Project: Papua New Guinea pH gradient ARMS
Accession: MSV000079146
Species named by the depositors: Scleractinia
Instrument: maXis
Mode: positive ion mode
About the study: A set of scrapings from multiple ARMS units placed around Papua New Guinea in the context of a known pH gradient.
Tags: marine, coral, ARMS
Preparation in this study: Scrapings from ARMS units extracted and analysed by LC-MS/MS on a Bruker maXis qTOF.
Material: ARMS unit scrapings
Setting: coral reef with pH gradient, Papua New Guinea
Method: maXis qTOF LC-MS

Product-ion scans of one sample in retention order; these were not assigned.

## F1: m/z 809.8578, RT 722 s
226.9524=1.00 336.9264=0.68 150.1274=0.52 265.9609=0.48 362.9294=0.39 472.9063=0.39 401.9424=0.33 430.9151=0.32 469.9314=0.26 158.9635=0.22 404.9083=0.20 431.9352=0.17 579.9055=0.17 378.9005=0.16 583.8612=0.16 634.8638=0.15 693.4254=0.15 631.8636=0.15 556.8618=0.14 741.6206=0.14 363.9364=0.14 227.9520=0.14

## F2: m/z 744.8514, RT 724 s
226.9476=1.00 472.9049=0.58 401.9274=0.46 362.9203=0.43 200.9487=0.33 158.9611=0.30 608.8732=0.29 336.9291=0.27 474.9375=0.27 265.9584=0.25 430.9243=0.24 498.8910=0.24 673.8875=0.24 537.8935=0.22 540.8846=0.22 515.8940=0.21 400.8992=0.21 447.8904=0.19 583.8795=0.19 442.9342=0.18 404.9131=0.17 514.8682=0.17

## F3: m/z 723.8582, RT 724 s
226.9518=1.00 685.4305=0.77 294.9403=0.39 702.8770=0.34 362.9218=0.32 200.9478=0.31 265.9599=0.25 684.0994=0.24 472.8877=0.23 431.9126=0.22 469.9216=0.22 686.4333=0.19 242.9271=0.19 516.9183=0.19 158.9622=0.19 522.5942=0.19 363.9569=0.18 609.8856=0.18 270.9806=0.18 612.8463=0.17 498.9421=0.17 515.1100=0.17

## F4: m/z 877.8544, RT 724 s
226.9487=1.00 469.9260=0.52 401.9294=0.45 537.9147=0.42 404.9149=0.37 362.9299=0.31 158.9585=0.29 430.9112=0.27 702.8388=0.26 605.8917=0.25 265.9615=0.24 294.9401=0.24 336.9237=0.21 608.8889=0.20 498.8959=0.17 470.9175=0.17 538.9161=0.17 702.7345=0.16 770.8689=0.15 333.9500=0.14 540.8825=0.14 715.8418=0.14

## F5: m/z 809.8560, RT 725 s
226.9501=1.00 404.9093=0.43 537.9045=0.42 469.9177=0.36 265.9624=0.35 469.9455=0.35 150.1295=0.34 401.9335=0.30 499.9084=0.29 362.9211=0.28 498.8972=0.26 242.9240=0.23 673.8688=0.22 674.9498=0.22 294.9336=0.19 472.9545=0.19 786.8098=0.18 605.9172=0.18 421.2064=0.17 677.8638=0.17 468.1211=0.17 608.8734=0.17

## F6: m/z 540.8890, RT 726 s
200.9516=1.00 226.9494=0.63 158.9626=0.30 265.9605=0.29 129.9846=0.28 271.0139=0.19 389.2783=0.17 498.4721=0.17 130.0051=0.17 271.9813=0.16 135.0034=0.16 211.1343=0.16 407.2208=0.15 130.9895=0.15 538.5734=0.14 242.9191=0.14 227.9572=0.13 276.9235=0.13 295.1541=0.13 201.9509=0.13 283.2766=0.12 537.6198=0.12

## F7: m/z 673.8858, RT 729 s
265.9594=1.00 226.9504=0.83 336.9275=0.65 158.9633=0.30 200.9506=0.24 294.9309=0.18 362.9244=0.16 129.9966=0.16 381.2974=0.16 268.9634=0.15 404.9146=0.15 671.6177=0.14 160.9649=0.14 337.1959=0.14 221.9694=0.13 242.9315=0.13 488.8721=0.13 587.4574=0.13 585.8715=0.13 647.8703=0.13 266.9598=0.13 197.9744=0.12

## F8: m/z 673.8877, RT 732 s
226.9491=1.00 265.9621=0.76 200.9516=0.73 268.9527=0.30 129.9860=0.27 336.9268=0.25 362.9170=0.22 266.0882=0.20 228.9640=0.19 420.8942=0.19 301.1977=0.18 373.9404=0.18 405.1414=0.18 197.9767=0.18 294.9410=0.18 401.9323=0.18 404.9094=0.18 193.0843=0.17 370.8680=0.17 158.9616=0.17 198.9550=0.17 671.5768=0.16

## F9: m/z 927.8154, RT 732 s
226.9517=1.00 294.9341=0.30 393.3013=0.22 719.8608=0.21 158.9582=0.20 336.9170=0.19 498.8951=0.18 569.8480=0.18 270.9800=0.16 923.7668=0.16 404.9051=0.15 504.2183=0.14 499.9240=0.14 757.5859=0.14 322.9712=0.13 855.7146=0.13 391.2424=0.13 770.8723=0.13 906.8362=0.13 605.9083=0.12 858.8611=0.12 583.8575=0.12

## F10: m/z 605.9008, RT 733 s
200.9516=1.00 226.9480=0.76 265.9590=0.44 129.9876=0.28 406.8961=0.17 158.9639=0.15 177.8247=0.15 176.9765=0.13 336.9369=0.13 132.9856=0.12 130.9896=0.12 150.1252=0.12 270.9848=0.12 541.2676=0.12 227.9725=0.11 266.9474=0.11 361.1725=0.11 362.9184=0.11 247.1649=0.11 321.1550=0.11 562.4404=0.11 485.0961=0.10

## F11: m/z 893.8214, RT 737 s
226.9730=1.00 566.9525=0.29 608.9330=0.27 498.9612=0.25 556.9197=0.23 692.8921=0.21 401.9795=0.21 430.9606=0.20 760.9108=0.20 265.9799=0.19 619.0328=0.19 741.9850=0.19 437.2370=0.18 270.9926=0.17 826.7659=0.17 490.9286=0.17 844.9155=0.16 893.8340=0.16 673.4916=0.16 362.9600=0.16 158.9789=0.15 352.9403=0.15

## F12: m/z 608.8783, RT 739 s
200.9502=1.00 226.9509=0.65 265.9622=0.35 158.9627=0.29 268.9373=0.28 336.9261=0.22 242.9201=0.20 129.9871=0.19 213.1081=0.17 249.1614=0.17 577.4335=0.16 312.9756=0.15 243.9374=0.14 266.9585=0.14 267.9688=0.14 197.9713=0.13 201.9550=0.13 362.9195=0.13 443.9155=0.13 386.9608=0.13 244.9167=0.13 294.9420=0.13
